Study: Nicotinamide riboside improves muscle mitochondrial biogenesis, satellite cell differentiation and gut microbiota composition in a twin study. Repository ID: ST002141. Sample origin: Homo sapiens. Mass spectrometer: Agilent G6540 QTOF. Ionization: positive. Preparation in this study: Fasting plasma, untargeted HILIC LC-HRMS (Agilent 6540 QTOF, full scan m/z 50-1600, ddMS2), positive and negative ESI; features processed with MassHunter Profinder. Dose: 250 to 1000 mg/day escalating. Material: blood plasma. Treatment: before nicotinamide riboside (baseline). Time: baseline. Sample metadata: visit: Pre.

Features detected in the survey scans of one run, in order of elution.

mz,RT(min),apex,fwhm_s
156.139,0.08,6.0e2,9
300.201,0.10,6.5e2,3
128.071,0.11,4.0e2,5
737.215,0.12,4.5e2,4
372.273,0.13,6.1e2,6
279.159,0.13,5.7e2,14
142.123,0.13,4.4e2,16
167.155,0.13,4.3e2,6
185.127,0.13,4.1e2,7
251.155,0.14,6.2e2,12
453.346,0.14,5.3e2,7
394.316,0.14,4.4e2,6
346.132,0.14,4.0e2,10
209.163,0.15,4.7e2,5
498.398,0.15,4.5e2,10
112.039,0.15,4.3e2,5
111.091,0.16,6.8e2,10
408.330,0.16,5.3e2,7
193.142,0.17,8.3e2,2
257.223,0.17,7.4e2,16
127.086,0.17,6.9e2,7
198.160,0.17,4.5e2,3
392.293,0.17,4.1e2,12
227.170,0.18,1.3e3,4
337.322,0.18,6.1e2,7
379.324,0.18,4.6e2,4
325.203,0.19,5.8e2,20
172.098,0.19,5.1e2,15
211.144,0.20,6.1e2,14
228.230,0.20,6.1e2,4
172.096,0.20,4.9e2,6
171.101,0.20,4.8e2,16
386.123,0.20,3.9e2,16
216.196,0.21,4.4e2,10
163.129,0.21,4.4e2,5
240.202,0.23,4.4e2,3
186.124,0.24,4.1e2,9
141.102,0.25,6.3e2,16
454.373,0.25,5.8e2,4
378.322,0.26,9.8e2,14
167.115,0.26,5.9e2,7
170.127,0.26,5.1e2,18
156.112,0.26,4.7e2,9
280.241,0.26,4.5e2,6
150.075,0.26,4.1e2,10
532.532,0.26,4.0e2,4
181.169,0.27,5.2e2,7
123.055,0.27,4.7e2,5
149.070,0.27,4.3e2,4
711.209,0.27,4.2e2,14
90.935,0.28,9.4e2,6
193.143,0.28,6.9e2,8
394.312,0.28,4.0e2,7
223.216,0.29,5.9e2,16
209.163,0.29,5.7e2,9
396.359,0.29,4.9e2,10
313.159,0.29,4.0e2,16
199.131,0.30,1.5e3,8
127.086,0.30,5.4e2,7
145.076,0.30,5.0e2,7
498.405,0.30,4.6e2,12
356.317,0.30,4.0e2,6
227.173,0.31,1.6e3,13
382.379,0.31,7.0e2,13
141.958,0.31,5.1e2,9
272.228,0.31,4.5e2,4
206.190,0.32,6.9e2,11
280.238,0.32,6.7e2,6
454.374,0.32,6.0e2,6
453.347,0.32,4.9e2,9
126.110,0.32,4.3e2,11
437.370,0.32,3.9e2,5
659.513,0.33,6.9e2,12
334.309,0.33,6.0e2,6
440.380,0.34,5.7e2,13
167.118,0.34,4.5e2,7
311.185,0.35,5.2e2,6
230.174,0.35,4.8e2,10
319.286,0.35,4.5e2,6
343.295,0.35,4.3e2,7
139.050,0.36,8.4e2,4
142.096,0.36,6.6e2,6
156.110,0.36,5.3e2,5
365.346,0.38,7.9e2,9
171.150,0.38,5.8e2,4
679.516,0.38,5.6e2,4
156.138,0.38,5.6e2,9
115.087,0.38,5.4e2,7
528.413,0.38,5.1e2,6
224.129,0.38,5.1e2,10
306.281,0.38,4.8e2,6
243.208,0.39,6.4e2,13
79.989,0.41,4.6e2,20
501.397,0.43,1.9e3,4
922.782,0.43,9.0e2,2
385.348,0.44,2.2e3,6
874.784,0.44,1.9e3,2
589.351,0.45,2.3e3,4
427.355,0.45,2.1e3,3
555.443,0.45,1.7e3,2
567.463,0.46,2.3e3,2
333.300,0.46,2.0e3,6
667.335,0.46,1.9e3,7
558.457,0.46,1.7e3,4
351.329,0.46,1.6e3,9
301.216,0.46,1.4e3,5
554.440,0.46,1.4e3,3
303.196,0.46,1.3e3,4
719.405,0.46,1.1e3,2
541.450,0.47,2.3e3,4
363.310,0.47,2.1e3,7
293.209,0.47,1.9e3,3
213.146,0.47,1.7e3,4
453.397,0.47,1.6e3,13
560.276,0.47,1.5e3,2
497.424,0.47,1.5e3,9
612.327,0.47,1.5e3,4
420.228,0.47,1.1e3,5
473.363,0.48,1.3e3,3
378.325,0.48,1.1e3,16
242.218,0.48,8.7e2,6
311.222,0.49,1.9e3,3
364.197,0.49,1.0e3,2
764.406,0.49,9.7e2,2
499.300,0.50,1.5e3,3
186.148,0.50,1.3e3,4
808.396,0.50,1.3e3,4
834.432,0.50,1.0e3,3
882.435,0.51,2.0e3,4
578.286,0.51,2.0e3,4
810.409,0.51,1.6e3,4
923.012,0.51,1.6e3,12
303.232,0.51,1.4e3,2
590.307,0.51,1.3e3,5
123.099,0.51,1.3e3,11
506.261,0.51,1.1e3,2
319.227,0.51,1.1e3,2
754.383,0.52,2.0e3,5
940.473,0.52,1.9e3,4
708.348,0.52,1.8e3,2
638.333,0.52,1.8e3,5
710.359,0.52,1.4e3,4
1068.521,0.52,8.8e2,2
218.080,0.52,7.3e2,6
768.397,0.53,2.1e3,3
433.331,0.53,1.9e3,2
840.423,0.53,1.8e3,3
838.409,0.53,1.8e3,3
896.448,0.53,1.6e3,6
1012.497,0.53,1.5e3,4
139.123,0.53,1.5e3,10
1070.535,0.53,1.4e3,4
537.535,0.53,1.4e3,12
766.387,0.53,1.3e3,4
753.377,0.53,1.3e3,4
143.117,0.53,1.3e3,11
1142.559,0.53,1.1e3,8
466.232,0.53,1.1e3,4
309.298,0.53,7.8e2,9
826.410,0.54,1.8e3,4
559.277,0.54,1.6e3,2
615.245,0.54,1.6e3,4
691.352,0.54,1.5e3,2
425.367,0.54,1.3e3,4
824.405,0.54,1.1e3,3
510.256,0.54,1.1e3,4
969.476,0.54,1.0e3,4
199.128,0.54,9.7e2,3
346.131,0.54,9.1e2,8
203.065,0.54,8.5e2,4
1028.525,0.55,2.2e3,3
1014.509,0.55,2.0e3,4
447.310,0.55,1.9e3,2
970.484,0.55,1.9e3,3
530.281,0.55,1.8e3,7
178.087,0.55,1.6e3,2
678.333,0.55,1.5e3,7
257.222,0.55,1.4e3,6
1056.521,0.55,1.4e3,6
477.232,0.55,1.3e3,2
821.413,0.55,1.3e3,2
599.251,0.55,1.2e3,9
1098.537,0.55,1.2e3,3
825.414,0.55,1.1e3,2
213.156,0.55,1.1e3,6
1200.597,0.55,1.1e3,4
1026.511,0.55,1.0e3,2
954.465,0.55,9.8e2,4
854.433,0.55,9.2e2,4
861.427,0.55,9.2e2,7
1330.662,0.55,9.1e2,2
526.280,0.55,7.6e2,3
738.365,0.55,6.6e2,4
1272.623,0.55,6.3e2,8
565.567,0.55,6.3e2,10
712.341,0.56,2.0e3,2
194.118,0.56,1.9e3,4
1158.586,0.56,1.6e3,4
180.104,0.56,1.3e3,7
311.313,0.56,1.3e3,12
